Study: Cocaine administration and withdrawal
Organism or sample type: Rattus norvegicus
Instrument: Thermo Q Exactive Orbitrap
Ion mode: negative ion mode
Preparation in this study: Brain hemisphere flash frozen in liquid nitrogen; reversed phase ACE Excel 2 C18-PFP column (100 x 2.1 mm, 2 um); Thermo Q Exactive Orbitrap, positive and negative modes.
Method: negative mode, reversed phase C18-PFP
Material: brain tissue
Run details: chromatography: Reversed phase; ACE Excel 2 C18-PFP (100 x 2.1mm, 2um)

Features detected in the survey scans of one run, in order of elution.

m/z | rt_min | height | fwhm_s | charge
147.0 | 0.59 | 2.1e6 | 2 | 1
129.0 | 0.59 | 3.4e5 | 2 | 1
356.9 | 0.59 | 1.5e5 | 2 | 1
259.1 | 0.59 | 1.5e5 | 3 | -
133.0 | 0.59 | 1.3e5 | 3 | 1
103.1 | 0.59 | 7.8e4 | 3 | -
117.0 | 0.59 | 7.5e4 | 2 | 1
115.0 | 0.59 | 4.1e4 | 3 | -
97.0 | 0.60 | 1.1e6 | 2 | 1
292.9 | 0.60 | 8.3e5 | 2 | -
171.0 | 0.60 | 4.6e5 | 3 | -
269.0 | 0.60 | 4.3e5 | 2 | 1
366.8 | 0.60 | 3.8e5 | 2 | -
390.6 | 0.60 | 3.4e5 | 2 | -
454.7 | 0.60 | 1.1e5 | 2 | -
245.0 | 0.60 | 1.1e5 | 3 | 1
464.7 | 0.60 | 1.0e5 | 2 | -
488.6 | 0.60 | 9.0e4 | 2 | 1
342.9 | 0.60 | 8.1e4 | 2 | -
176.9 | 0.60 | 5.4e4 | 2 | -
87.0 | 0.60 | 5.0e4 | 3 | -
85.1 | 0.60 | 4.3e4 | 2 | -
145.0 | 0.60 | 4.2e4 | 2 | -
300.1 | 0.60 | 2.1e5 | 2 | 1
397.9 | 0.60 | 1.9e5 | 2 | 1
495.7 | 0.60 | 1.1e5 | 3 | -
174.1 | 0.60 | 6.6e4 | 2 | 1
386.9 | 0.60 | 5.2e4 | 2 | -
161.1 | 0.60 | 4.8e4 | 2 | 1
629.7 | 0.60 | 4.2e4 | 2 | -
593.6 | 0.60 | 4.0e4 | 3 | -
430.8 | 0.61 | 1.4e5 | 2 | 1
238.0 | 0.61 | 1.1e5 | 2 | 1
475.9 | 0.61 | 6.5e4 | 2 | -
355.8 | 0.61 | 6.0e4 | 2 | -
335.9 | 0.61 | 5.6e4 | 2 | -
333.1 | 0.62 | 2.8e6 | 2 | 1
146.0 | 0.62 | 2.7e6 | 2 | -
244.0 | 0.62 | 3.6e5 | 2 | -
258.0 | 0.62 | 3.3e5 | 2 | -
102.0 | 0.62 | 1.8e5 | 2 | -
132.1 | 0.62 | 1.6e5 | 2 | -
140.0 | 0.62 | 1.3e5 | 2 | 1
128.0 | 0.62 | 1.1e5 | 2 | -
289.1 | 0.62 | 8.0e4 | 3 | 1
287.0 | 0.62 | 6.0e4 | 2 | -
427.0 | 0.62 | 4.9e4 | 2 | -
666.9 | 0.62 | 4.7e4 | 2 | -
241.1 | 0.62 | 4.2e4 | 2 | -
218.1 | 0.62 | 8.8e4 | 2 | -
329.0 | 0.62 | 8.5e4 | 2 | -
308.1 | 0.62 | 6.9e4 | 3 | -
193.1 | 0.62 | 5.9e4 | 2 | -
469.8 | 0.62 | 4.6e4 | 2 | 1
195.0 | 0.63 | 1.8e6 | 2 | 1
165.0 | 0.63 | 3.4e5 | 2 | -
390.9 | 0.63 | 1.8e5 | 2 | 1
135.0 | 0.64 | 2.0e5 | 2 | -
168.1 | 0.64 | 5.6e4 | 2 | -
271.1 | 0.64 | 4.5e4 | 2 | -
124.0 | 0.65 | 4.4e5 | 3 | 1
104.0 | 0.65 | 1.9e5 | 2 | -
245.0 | 0.65 | 1.7e5 | 2 | 1
236.1 | 0.65 | 8.2e4 | 2 | -
208.0 | 0.65 | 5.5e4 | 3 | -
131.0 | 0.65 | 5.4e4 | 5 | -
606.0 | 0.65 | 5.3e4 | 2 | -
292.0 | 0.65 | 4.8e4 | 2 | -
329.9 | 0.65 | 4.7e4 | 2 | -
445.1 | 0.65 | 4.4e4 | 3 | -
361.0 | 0.65 | 4.3e4 | 4 | -
251.1 | 0.65 | 4.2e4 | 4 | -
89.0 | 0.66 | 2.0e6 | 2 | 1
214.0 | 0.66 | 8.2e5 | 2 | 1
88.0 | 0.66 | 5.0e5 | 2 | -
145.0 | 0.66 | 3.2e5 | 3 | -
266.9 | 0.66 | 6.7e4 | 3 | -
224.0 | 0.66 | 5.9e4 | 2 | -
335.9 | 0.66 | 5.1e4 | 2 | -
473.9 | 0.66 | 4.9e4 | 2 | -
188.0 | 0.66 | 4.7e4 | 3 | -
313.9 | 0.66 | 4.7e4 | 4 | -
228.9 | 0.66 | 4.6e4 | 3 | -
201.0 | 0.66 | 4.4e4 | 4 | -
272.0 | 0.66 | 4.2e4 | 2 | -
404.9 | 0.66 | 4.1e4 | 3 | -
284.2 | 0.66 | 4.1e4 | 3 | -
291.1 | 0.66 | 5.7e4 | 2 | -
311.0 | 0.66 | 4.9e4 | 2 | -
401.9 | 0.66 | 4.4e4 | 2 | -
400.0 | 0.66 | 4.1e4 | 3 | -
811.5 | 0.66 | 4.0e4 | 2 | -
283.1 | 0.66 | 4.0e4 | 2 | -
118.0 | 0.67 | 7.5e5 | 2 | -
305.1 | 0.67 | 3.4e5 | 2 | 1
269.1 | 0.67 | 1.3e5 | 2 | 1
400.9 | 0.67 | 9.7e4 | 2 | -
393.8 | 0.67 | 8.8e4 | 2 | 1
275.1 | 0.67 | 8.5e4 | 2 | -
276.2 | 0.67 | 8.2e4 | 2 | -
304.1 | 0.67 | 7.4e4 | 4 | -
260.9 | 0.67 | 4.9e4 | 4 | -
298.1 | 0.68 | 3.2e5 | 2 | 1
332.1 | 0.68 | 1.9e5 | 2 | -
117.0 | 0.68 | 9.8e4 | 4 | -
318.1 | 0.68 | 9.5e4 | 3 | 1
268.0 | 0.68 | 8.9e4 | 3 | -
286.1 | 0.68 | 7.7e4 | 3 | -
388.0 | 0.68 | 7.1e4 | 2 | -
179.0 | 0.68 | 1.9e6 | 2 | 1
186.1 | 0.68 | 8.0e5 | 2 | 1
366.0 | 0.68 | 4.4e5 | 2 | 1
185.1 | 0.68 | 3.4e5 | 2 | -
359.0 | 0.68 | 3.1e5 | 2 | 1
325.0 | 0.68 | 2.2e5 | 2 | 1
373.1 | 0.68 | 2.0e5 | 2 | 1
119.0 | 0.68 | 1.8e5 | 2 | -
161.0 | 0.68 | 1.5e5 | 4 | 1
365.2 | 0.68 | 1.3e5 | 2 | -
101.0 | 0.68 | 1.2e5 | 2 | -
113.0 | 0.68 | 1.2e5 | 2 | -
404.0 | 0.68 | 8.9e4 | 2 | -
435.9 | 0.68 | 7.4e4 | 2 | -
143.1 | 0.68 | 6.7e4 | 2 | -
372.1 | 0.68 | 6.3e4 | 2 | -
93.1 | 0.68 | 5.9e4 | 2 | -
232.1 | 0.68 | 5.6e4 | 2 | 1
92.0 | 0.68 | 5.3e4 | 2 | -
105.1 | 0.68 | 4.9e4 | 2 | -
411.0 | 0.68 | 4.9e4 | 2 | -
403.0 | 0.68 | 4.8e4 | 2 | -
443.0 | 0.68 | 4.6e4 | 2 | -
280.1 | 0.68 | 4.2e4 | 4 | -
442.0 | 0.68 | 4.1e4 | 4 | -
184.1 | 0.69 | 1.2e5 | 2 | -
225.1 | 0.69 | 7.1e4 | 2 | -
278.9 | 0.69 | 6.5e4 | 2 | -
149.0 | 0.69 | 6.5e4 | 2 | -
222.1 | 0.69 | 6.2e4 | 2 | -
350.1 | 0.69 | 4.5e4 | 2 | -
381.0 | 0.69 | 4.1e4 | 2 | -
263.0 | 0.69 | 4.0e4 | 4 | -
164.0 | 0.70 | 2.9e5 | 2 | 1
344.0 | 0.70 | 2.9e5 | 2 | 1
351.1 | 0.70 | 1.7e5 | 2 | 1
353.0 | 0.70 | 9.2e4 | 2 | 1
250.1 | 0.70 | 8.6e4 | 2 | -
87.0 | 0.70 | 8.2e4 | 2 | -
155.1 | 0.70 | 6.7e5 | 2 | 1
173.1 | 0.70 | 4.3e5 | 2 | 1
128.0 | 0.70 | 4.3e5 | 2 | -
376.1 | 0.70 | 1.5e5 | 2 | 1
308.1 | 0.70 | 1.4e5 | 1 | 1
315.1 | 0.70 | 1.1e5 | 1 | 1
347.0 | 0.70 | 7.3e4 | 2 | -
353.2 | 0.70 | 6.3e4 | 3 | -
338.0 | 0.70 | 4.1e4 | 2 | -
357.0 | 0.71 | 8.4e4 | 2 | -
167.0 | 0.72 | 5.4e6 | 2 | 1
515.1 | 0.72 | 7.9e4 | 4 | 1
676.3 | 0.72 | 4.9e4 | 2 | -
335.0 | 0.72 | 1.7e6 | 2 | 1
502.3 | 0.72 | 5.7e4 | 2 | -
670.0 | 0.72 | 4.8e4 | 2 | -
91.0 | 0.73 | 2.6e6 | 2 | 1
135.0 | 0.73 | 4.7e5 | 2 | 1
773.4 | 0.73 | 9.5e4 | 4 | 1
509.0 | 0.74 | 2.6e5 | 3 | 1
183.0 | 0.74 | 7.7e4 | 2 | -
953.9 | 0.74 | 6.4e4 | 2 | 1
883.0 | 0.74 | 4.9e4 | 2 | 1
438.0 | 0.74 | 4.4e4 | 2 | -
154.0 | 0.75 | 5.0e5 | 3 | -
683.0 | 0.75 | 2.0e5 | 2 | 1
496.1 | 0.75 | 1.6e5 | 3 | 1
611.9 | 0.75 | 1.0e5 | 2 | 1
323.1 | 0.75 | 5.9e4 | 2 | 1
715.0 | 0.75 | 5.7e4 | 2 | 1
786.0 | 0.75 | 5.4e4 | 2 | 1
889.1 | 0.75 | 4.5e4 | 2 | 1
443.9 | 0.75 | 4.4e4 | 2 | 1
599.0 | 0.75 | 4.4e4 | 2 | -
207.8 | 0.75 | 4.3e4 | 3 | -
341.0 | 0.75 | 5.6e5 | 3 | 1
221.0 | 0.75 | 5.3e4 | 3 | -
114.0 | 0.76 | 6.6e5 | 2 | 1
375.0 | 0.76 | 8.0e4 | 2 | -
129.0 | 0.76 | 5.9e4 | 2 | -
362.1 | 0.77 | 4.2e4 | 2 | 1
158.0 | 0.77 | 1.0e5 | 2 | 1
347.1 | 0.77 | 6.6e4 | 2 | 1
166.0 | 0.77 | 5.7e4 | 2 | -
174.1 | 0.78 | 5.0e4 | 2 | -
507.0 | 0.80 | 1.4e5 | 2 | 1
316.1 | 0.80 | 5.0e4 | 3 | 1
408.0 | 0.80 | 4.4e4 | 2 | 1
299.1 | 0.80 | 4.1e4 | 2 | 1
253.1 | 0.81 | 1.2e6 | 2 | 1
427.0 | 0.81 | 1.2e5 | 2 | 1
173.1 | 0.82 | 1.5e5 | 2 | -
677.1 | 0.83 | 7.7e4 | 3 | 1
503.1 | 0.84 | 7.0e5 | 4 | 1
389.1 | 0.86 | 1.6e5 | 2 | 1
116.0 | 0.87 | 6.0e5 | 2 | 1
196.1 | 0.87 | 6.8e4 | 2 | -
197.1 | 0.87 | 4.2e4 | 2 | 1
222.0 | 0.89 | 4.2e4 | 2 | 1
179.0 | 0.89 | 1.6e5 | 2 | 1
304.0 | 0.91 | 1.4e5 | 3 | 1
151.0 | 0.93 | 7.8e5 | 2 | 1
817.0 | 0.93 | 9.6e4 | 2 | 1
233.0 | 0.93 | 4.0e4 | 2 | -
665.0 | 0.94 | 3.9e5 | 2 | 1
382.1 | 0.94 | 2.2e5 | 2 | 1
415.2 | 0.97 | 9.2e4 | 4 | 1
196.0 | 0.98 | 1.8e5 | 2 | -
190.1 | 0.98 | 7.7e4 | 2 | 1
665.1 | 1.01 | 3.2e5 | 2 | 1
283.1 | 1.01 | 7.9e4 | 2 | 1
160.0 | 1.01 | 5.9e4 | 2 | -
201.1 | 1.01 | 4.2e4 | 4 | 1
305.0 | 1.04 | 7.2e4 | 2 | 1
226.1 | 1.04 | 6.3e4 | 2 | 1
363.0 | 1.04 | 5.5e4 | 2 | 1
181.0 | 1.05 | 1.6e5 | 3 | 1
111.0 | 1.05 | 9.9e4 | 2 | -
243.0 | 1.05 | 9.8e4 | 3 | 1
366.2 | 1.05 | 4.2e4 | 2 | 1
192.0 | 1.07 | 1.7e5 | 2 | 1
151.0 | 1.08 | 5.8e5 | 2 | 1
148.0 | 1.09 | 2.2e5 | 3 | 1
349.2 | 1.09 | 8.0e4 | 2 | 1
979.1 | 1.10 | 8.5e4 | 2 | 1
976.0 | 1.10 | 6.6e4 | 3 | 1
230.1 | 1.10 | 4.6e4 | 2 | 1
357.1 | 1.11 | 5.3e4 | 4 | 1
245.1 | 1.11 | 4.1e4 | 2 | 1
755.1 | 1.13 | 1.4e5 | 2 | 1
122.0 | 1.13 | 7.6e4 | 2 | 1
377.2 | 1.14 | 4.2e4 | 2 | 1
827.1 | 1.15 | 7.7e5 | 3 | 1
183.0 | 1.15 | 1.1e5 | 5 | 1
165.0 | 1.15 | 5.7e4 | 6 | 1
299.0 | 1.18 | 5.3e4 | 2 | 1
346.1 | 1.19 | 5.2e4 | 2 | 1
168.0 | 1.24 | 8.7e4 | 2 | 1
962.9 | 1.24 | 4.5e4 | 2 | 1
135.0 | 1.25 | 9.8e4 | 3 | 1
989.2 | 1.30 | 9.6e5 | 4 | 1
223.0 | 1.31 | 1.1e5 | 2 | 1
242.0 | 1.32 | 1.9e5 | 2 | 1
236.1 | 1.38 | 9.3e4 | 2 | 1
737.3 | 1.38 | 7.6e4 | 2 | -
130.0 | 1.39 | 8.4e5 | 2 | 1
818.4 | 1.39 | 3.1e5 | 2 | 1
329.1 | 1.39 | 6.4e4 | 2 | 1
344.2 | 1.39 | 4.5e4 | 1 | 1
819.7 | 1.39 | 7.6e4 | 2 | -
899.4 | 1.40 | 2.5e5 | 2 | 1
278.1 | 1.40 | 2.4e5 | 2 | 1
557.0 | 1.40 | 1.6e5 | 2 | 1
980.3 | 1.41 | 1.2e5 | 2 | 1
318.0 | 1.41 | 1.2e5 | 2 | 1
260.1 | 1.42 | 5.9e4 | 2 | 1
521.9 | 1.43 | 1.2e5 | 2 | 1
194.1 | 1.43 | 4.5e4 | 2 | 1
243.0 | 1.43 | 1.3e6 | 2 | 1
486.9 | 1.43 | 6.7e5 | 3 | 1
111.0 | 1.43 | 5.0e5 | 2 | -
587.9 | 1.43 | 1.8e5 | 2 | 1
344.1 | 1.43 | 1.2e5 | 2 | 1
289.0 | 1.43 | 4.4e4 | 2 | 1
133.1 | 1.44 | 8.5e5 | 2 | 1
393.1 | 1.44 | 7.4e4 | 2 | 1
377.0 | 1.44 | 7.3e4 | 2 | 1
130.0 | 1.44 | 1.3e6 | 2 | 1
374.0 | 1.44 | 9.8e4 | 2 | 1
179.1 | 1.44 | 7.6e4 | 2 | 1
423.0 | 1.44 | 6.1e4 | 2 | 1
329.1 | 1.44 | 5.4e4 | 1 | 1
462.0 | 1.45 | 1.0e5 | 1 | 1
553.9 | 1.45 | 6.1e4 | 2 | 1
310.1 | 1.46 | 5.7e4 | 2 | 1
218.1 | 1.46 | 1.9e6 | 2 | 1
437.0 | 1.46 | 5.9e5 | 2 | 1
232.1 | 1.47 | 4.4e4 | 2 | 1
501.2 | 1.48 | 4.6e4 | 1 | 1
257.1 | 1.48 | 4.5e4 | 2 | 1
204.0 | 1.49 | 1.1e5 | 2 | 1
384.1 | 1.49 | 9.9e4 | 2 | 1
247.1 | 1.50 | 8.2e4 | 2 | 1
443.2 | 1.51 | 2.6e5 | 2 | 1
314.1 | 1.53 | 8.1e4 | 2 | 1
216.0 | 1.53 | 4.9e4 | 2 | 1
405.2 | 1.56 | 2.2e5 | 2 | 1
811.1 | 1.56 | 4.0e4 | 1 | 1
673.1 | 1.56 | 1.3e5 | 2 | 1
267.1 | 1.57 | 2.4e6 | 2 | 1
535.0 | 1.57 | 3.6e5 | 2 | 1
802.8 | 1.57 | 2.4e5 | 2 | 1
275.1 | 1.58 | 1.5e5 | 2 | 1
208.1 | 1.58 | 4.9e4 | 2 | 1
429.2 | 1.59 | 8.4e4 | 2 | 1
697.0 | 1.59 | 6.3e4 | 2 | 1
283.1 | 1.59 | 1.5e5 | 3 | -
380.2 | 1.60 | 1.1e5 | 2 | 1
284.1 | 1.61 | 4.9e4 | 2 | 1
282.1 | 1.62 | 8.7e5 | 2 | -
565.0 | 1.62 | 9.9e4 | 2 | 1
412.1 | 1.62 | 8.7e4 | 2 | 1
848.0 | 1.62 | 7.1e4 | 1 | 1
203.0 | 1.62 | 6.7e4 | 2 | 1
170.0 | 1.62 | 6.2e4 | 2 | -
344.0 | 1.66 | 9.5e4 | 2 | 1
210.1 | 1.68 | 1.4e5 | 2 | 1
274.2 | 1.68 | 8.4e4 | 2 | 1
176.1 | 1.69 | 4.8e4 | 3 | 1
250.1 | 1.70 | 4.8e4 | 2 | -
369.2 | 1.72 | 1.5e5 | 2 | 1
314.1 | 1.72 | 1.0e5 | 2 | 1
238.0 | 1.73 | 9.0e4 | 2 | 1
416.2 | 1.76 | 1.0e5 | 2 | 1
279.1 | 1.77 | 7.9e4 | 2 | 1
426.2 | 1.78 | 5.4e4 | 2 | 1
208.0 | 1.78 | 5.4e4 | 2 | 1
252.1 | 1.80 | 7.3e4 | 2 | 1
257.1 | 1.80 | 4.2e4 | 2 | -
369.2 | 1.81 | 1.7e5 | 2 | 1
292.1 | 1.82 | 4.9e5 | 2 | 1
585.1 | 1.82 | 4.3e5 | 2 | 1
207.0 | 1.82 | 8.7e4 | 2 | -
584.5 | 1.82 | 8.4e4 | 2 | -
281.1 | 1.83 | 6.9e4 | 2 | 1
233.0 | 1.84 | 3.7e5 | 2 | 1
243.1 | 1.85 | 4.9e4 | 2 | 1
296.2 | 1.86 | 1.4e5 | 2 | 1
364.2 | 1.86 | 8.6e4 | 2 | 1
411.2 | 1.89 | 6.4e4 | 2 | 1
453.2 | 1.90 | 5.3e4 | 2 | 1
220.1 | 1.92 | 7.7e4 | 1 | 1
249.1 | 1.93 | 1.1e5 | 2 | 1
172.1 | 1.93 | 9.7e5 | 2 | 1
188.1 | 1.94 | 2.7e5 | 2 | 1
171.2 | 1.94 | 8.0e4 | 3 | -
549.1 | 1.94 | 5.7e4 | 2 | 1
368.2 | 1.95 | 8.6e4 | 2 | -
164.0 | 1.96 | 1.8e6 | 2 | 1
274.0 | 1.96 | 5.1e5 | 2 | 1
328.8 | 1.96 | 7.5e4 | 2 | 1
683.1 | 1.96 | 6.5e4 | 2 | 1
434.1 | 1.97 | 5.4e4 | 2 | 1
217.0 | 1.98 | 1.5e5 | 2 | 1
222.0 | 1.98 | 1.3e5 | 2 | 1
345.1 | 2.03 | 6.7e4 | 2 | 1
416.1 | 2.05 | 5.8e4 | 2 | 1
258.0 | 2.07 | 2.3e5 | 2 | 1
172.9 | 2.07 | 2.0e5 | 2 | 1
235.1 | 2.07 | 1.3e5 | 2 | 1
518.2 | 2.08 | 1.5e5 | 2 | 1
188.0 | 2.12 | 5.1e5 | 2 | 1
326.1 | 2.12 | 2.4e5 | 2 | 1
515.0 | 2.12 | 1.3e5 | 2 | 1
144.0 | 2.12 | 7.8e4 | 2 | 1
165.1 | 2.12 | 6.3e4 | 2 | 1
653.0 | 2.12 | 5.1e4 | 2 | 1
212.0 | 2.13 | 3.9e4 | 2 | 1
518.3 | 2.15 | 5.2e4 | 2 | 1
683.0 | 2.15 | 8.6e4 | 2 | 1
356.1 | 2.16 | 1.9e6 | 2 | 1
712.8 | 2.16 | 1.2e6 | 2 | 1
564.3 | 2.16 | 5.4e4 | 3 | -
751.9 | 2.16 | 4.0e4 | 2 | 1
564.9 | 2.17 | 7.5e5 | 2 | 1
722.0 | 2.17 | 1.7e5 | 2 | 1
208.1 | 2.18 | 3.2e6 | 2 | 1
417.1 | 2.18 | 6.9e5 | 2 | 1
365.1 | 2.18 | 4.0e5 | 2 | 1
416.2 | 2.18 | 2.5e5 | 2 | -
573.9 | 2.18 | 1.6e5 | 2 | 1
648.4 | 2.18 | 7.6e4 | 2 | 1
560.9 | 2.18 | 7.0e4 | 2 | -
439.3 | 2.18 | 5.1e4 | 2 | 1
395.2 | 2.18 | 4.4e4 | 2 | -
207.1 | 2.18 | 2.5e5 | 1 | -
412.1 | 2.19 | 2.7e5 | 2 | 1
411.2 | 2.19 | 8.8e4 | 2 | -
549.2 | 2.19 | 6.9e4 | 2 | -
643.3 | 2.19 | 4.2e4 | 2 | 1
570.0 | 2.19 | 4.1e4 | 2 | 1
550.2 | 2.19 | 4.1e4 | 3 | -
272.1 | 2.19 | 8.5e4 | 2 | 1
568.8 | 2.19 | 5.6e4 | 2 | -
340.1 | 2.19 | 4.4e4 | 2 | 1
203.1 | 2.20 | 2.8e6 | 2 | 1
407.0 | 2.20 | 8.3e5 | 2 | 1
544.1 | 2.20 | 2.4e5 | 2 | 1
427.2 | 2.20 | 8.3e4 | 2 | 1
633.3 | 2.21 | 1.1e5 | 2 | 1
222.1 | 2.21 | 8.3e4 | 3 | 1
429.2 | 2.21 | 8.2e4 | 2 | 1
